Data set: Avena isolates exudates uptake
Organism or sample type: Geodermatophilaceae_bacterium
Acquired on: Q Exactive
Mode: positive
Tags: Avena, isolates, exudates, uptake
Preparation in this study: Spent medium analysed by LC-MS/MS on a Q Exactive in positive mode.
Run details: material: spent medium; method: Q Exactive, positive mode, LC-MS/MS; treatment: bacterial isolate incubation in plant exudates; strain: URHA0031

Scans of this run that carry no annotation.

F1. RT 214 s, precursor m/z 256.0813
* 51.0405 -> 2
* 59.0189 -> 2
* 148.0398 -> 4
* 174.1495 -> 4
* 196.0612 -> 15
* 238.0711 -> 5
* 256.0822 -> 100

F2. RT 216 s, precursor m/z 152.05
* 58.0664 -> 17
* 59.0741 -> 24
* 89.0605 -> 2
* 134.0608 -> 77
* 152.0478 -> 100

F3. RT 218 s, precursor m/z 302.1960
* 62.0611 -> 3
* 102.0921 -> 54
* 103.0951 -> 1
* 123.1174 -> 13
* 128.1076 -> 2
* 184.1700 -> 2
* 202.1080 -> 2
* 302.1971 -> 100

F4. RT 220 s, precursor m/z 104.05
* 60.0818 -> 3
* 61.0407 -> 100
* 104.0461 -> 12

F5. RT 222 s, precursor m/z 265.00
* 134.0603 -> 18
* 217.0041 -> 4
* 223.9778 -> 41
* 225.1797 -> 4
* 241.9877 -> 100
* 256.0045 -> 40

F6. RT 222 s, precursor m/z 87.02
* 69.9934 -> 100
* 70.0661 -> 41
* 87.0198 -> 51

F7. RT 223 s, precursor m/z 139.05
* 83.0866 -> 3
* 93.0456 -> 4
* 95.0613 -> 3
* 121.0403 -> 100
* 122.0439 -> 4
* 139.0506 -> 45

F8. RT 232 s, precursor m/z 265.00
* 58.8952 -> 3
* 123.8389 -> 4
* 134.0605 -> 9
* 184.0567 -> 3
* 219.1756 -> 4
* 223.9779 -> 57
* 238.1969 -> 4
* 241.9882 -> 100
* 256.0041 -> 41

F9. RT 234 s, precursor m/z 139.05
* 83.0864 -> 6
* 93.0457 -> 4
* 94.0296 -> 2
* 95.0612 -> 6
* 111.0561 -> 5
* 121.0403 -> 100
* 122.0440 -> 3
* 139.0507 -> 44

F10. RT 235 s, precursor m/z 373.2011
* 52.9618 -> 4
* 86.9564 -> 5
* 99.0448 -> 7
* 122.9618 -> 4
* 132.0306 -> 5
* 145.1018 -> 25
* 207.0824 -> 6
* 207.1024 -> 8
* 293.1566 -> 6
* 295.1694 -> 8
* 296.3571 -> 6
* 309.1854 -> 7
* 327.1969 -> 9
* 337.1794 -> 29
* 355.1913 -> 100
* 369.1219 -> 7
* 373.2010 -> 65

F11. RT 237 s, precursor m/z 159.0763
* 58.0663 -> 15
* 60.0454 -> 10
* 69.0459 -> 8
* 81.0458 -> 10
* 87.0449 -> 6
* 90.0556 -> 10
* 93.0457 -> 75
* 95.0614 -> 23
* 96.0451 -> 14
* 102.0920 -> 10
* 114.0558 -> 37
* 114.0918 -> 6
* 123.0560 -> 85
* 131.0503 -> 7
* 132.0663 -> 57
* 141.0660 -> 63
* 159.0773 -> 100

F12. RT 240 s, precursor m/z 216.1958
* 76.0767 -> 11
* 85.0659 -> 1
* 116.1077 -> 22
* 117.1107 -> 1
* 123.1174 -> 1
* 160.1332 -> 1
* 216.1967 -> 100

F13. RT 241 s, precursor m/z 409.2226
* 74.0262 -> 5
* 87.9576 -> 5
* 101.0606 -> 6
* 109.8451 -> 5
* 129.0556 -> 7
* 145.8260 -> 6
* 171.0659 -> 8
* 183.1183 -> 7
* 185.1323 -> 6
* 201.1283 -> 8
* 203.1439 -> 14
* 206.8965 -> 6
* 217.1222 -> 6
* 247.1358 -> 7
* 315.1196 -> 6
* 327.1947 -> 8
* 337.1802 -> 10
* 355.1920 -> 24
* 373.2013 -> 35
* 391.2119 -> 42
* 402.7157 -> 7
* 409.2241 -> 100

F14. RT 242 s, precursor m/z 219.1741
* 62.9827 -> 2
* 71.0648 -> 1
* 115.9008 -> 2
* 120.8506 -> 2
* 160.0427 -> 2
* 174.0591 -> 7
* 177.0914 -> 3
* 186.1080 -> 2
* 203.1443 -> 6
* 219.1752 -> 100

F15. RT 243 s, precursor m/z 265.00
* 156.9268 -> 3
* 223.9776 -> 35
* 241.9883 -> 100
* 256.0040 -> 36

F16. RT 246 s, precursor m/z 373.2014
* 137.8778 -> 6
* 145.1018 -> 11
* 190.9653 -> 6
* 207.1028 -> 7
* 227.1449 -> 8
* 309.1857 -> 6
* 327.1972 -> 8
* 337.1811 -> 25
* 355.1912 -> 100
* 373.1993 -> 68

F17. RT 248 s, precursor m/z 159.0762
* 58.0663 -> 4
* 60.0455 -> 23
* 69.0460 -> 2
* 71.0502 -> 2
* 93.0457 -> 15
* 96.0454 -> 7
* 114.0556 -> 10
* 123.0559 -> 27
* 132.0661 -> 100
* 141.0664 -> 21
* 159.0770 -> 39

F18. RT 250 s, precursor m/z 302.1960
* 62.0612 -> 3
* 102.0921 -> 44
* 103.0954 -> 1
* 123.1174 -> 13
* 128.1078 -> 2
* 162.0764 -> 2
* 184.1700 -> 1
* 202.1080 -> 7
* 302.1970 -> 100

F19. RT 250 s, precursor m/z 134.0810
* 56.0506 -> 16
* 74.0610 -> 100
* 75.0643 -> 2
* 88.0401 -> 4
* 102.0556 -> 3
* 116.0713 -> 4
* 134.0817 -> 13

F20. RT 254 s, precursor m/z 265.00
* 81.1093 -> 3
* 163.9631 -> 2
* 212.8878 -> 3
* 223.9773 -> 41
* 241.9880 -> 100
* 253.2408 -> 3
* 256.0039 -> 28

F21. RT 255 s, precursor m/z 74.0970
* 56.0506 -> 35
* 58.0662 -> 1
* 59.0741 -> 1
* 74.0974 -> 100

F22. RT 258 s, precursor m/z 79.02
* 61.0117 -> 20
* 62.0195 -> 5
* 63.9988 -> 79
* 79.0221 -> 100

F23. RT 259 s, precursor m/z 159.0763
* 58.0662 -> 3
* 60.0455 -> 26
* 71.0499 -> 5
* 81.0452 -> 3
* 93.0456 -> 3
* 97.0770 -> 5
* 114.0556 -> 5
* 118.1470 -> 2
* 123.0557 -> 3
* 130.1323 -> 2
* 132.0661 -> 100
* 133.0702 -> 3
* 141.0662 -> 5
* 159.0770 -> 11

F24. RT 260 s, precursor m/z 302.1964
* 62.0611 -> 3
* 81.0709 -> 1
* 102.0921 -> 47
* 123.1174 -> 12
* 128.1076 -> 1
* 184.1705 -> 1
* 202.1083 -> 4
* 302.1971 -> 100

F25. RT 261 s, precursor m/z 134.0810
* 56.0506 -> 15
* 74.0610 -> 100
* 75.0643 -> 2
* 88.0402 -> 4
* 102.0557 -> 3
* 116.0712 -> 4
* 134.0817 -> 13

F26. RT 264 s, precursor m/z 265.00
* 84.0647 -> 3
* 136.9794 -> 3
* 152.1448 -> 3
* 223.9778 -> 34
* 241.9883 -> 100
* 256.0044 -> 30

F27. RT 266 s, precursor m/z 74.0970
* 56.0506 -> 34
* 58.0662 -> 1
* 59.0739 -> 1
* 74.0974 -> 100

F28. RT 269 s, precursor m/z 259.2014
* 57.0710 -> 6
* 58.0662 -> 25
* 71.0864 -> 6
* 84.0454 -> 9
* 130.0502 -> 11
* 130.1594 -> 100
* 213.1962 -> 28
* 242.1751 -> 97
* 259.2025 -> 75

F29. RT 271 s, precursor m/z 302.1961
* 62.0611 -> 3
* 81.0709 -> 1
* 102.0921 -> 55
* 103.0954 -> 1
* 123.1175 -> 13
* 128.1077 -> 2
* 184.1707 -> 1
* 302.1972 -> 100

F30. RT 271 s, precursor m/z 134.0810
* 56.0506 -> 15
* 74.0611 -> 100
* 75.0645 -> 2
* 88.0402 -> 5
* 102.0557 -> 3
* 116.0713 -> 4
* 134.0817 -> 13

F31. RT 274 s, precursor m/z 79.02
* 61.0117 -> 21
* 62.0196 -> 5
* 63.9988 -> 72
* 79.0222 -> 100

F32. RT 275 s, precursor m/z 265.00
* 117.0005 -> 3
* 135.8196 -> 4
* 180.8014 -> 4
* 223.9771 -> 44
* 241.9882 -> 100
* 256.0035 -> 34

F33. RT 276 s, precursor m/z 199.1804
* 69.0709 -> 8
* 74.0975 -> 100
* 100.0766 -> 36
* 111.1176 -> 14
* 117.1033 -> 2
* 199.1815 -> 67

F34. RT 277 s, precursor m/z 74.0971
* 56.0506 -> 17
* 58.0663 -> 1
* 67.9903 -> 1
* 72.0754 -> 1
* 74.0975 -> 100

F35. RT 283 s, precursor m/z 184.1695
* 102.0921 -> 100
* 103.0954 -> 3
* 184.1702 -> 36

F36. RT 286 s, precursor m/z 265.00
* 127.0392 -> 3
* 128.8928 -> 3
* 223.9773 -> 57
* 241.9882 -> 100
* 256.0042 -> 44

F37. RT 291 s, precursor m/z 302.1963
* 62.0612 -> 3
* 81.0709 -> 2
* 102.0921 -> 58
* 103.0954 -> 1
* 123.1175 -> 13
* 128.1075 -> 2
* 184.1701 -> 2
* 302.1972 -> 100

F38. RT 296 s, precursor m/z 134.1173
* 56.0505 -> 14
* 58.0661 -> 3
* 73.0296 -> 2
* 74.0610 -> 76
* 79.0552 -> 3
* 89.0606 -> 5
* 90.0238 -> 2
* 98.0972 -> 100
* 102.0557 -> 2
* 106.0658 -> 3
* 116.0712 -> 3
* 116.1077 -> 34
* 134.1181 -> 59

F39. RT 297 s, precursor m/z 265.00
* 57.9696 -> 3
* 84.0519 -> 4
* 127.0394 -> 5
* 141.0423 -> 4
* 188.1419 -> 5
* 223.9775 -> 37
* 241.9880 -> 100
* 256.0037 -> 39

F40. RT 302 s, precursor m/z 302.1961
* 62.0611 -> 4
* 81.0708 -> 1
* 102.0921 -> 60
* 103.0954 -> 2
* 123.1174 -> 15
* 128.1076 -> 2
* 184.1698 -> 2
* 302.1970 -> 100
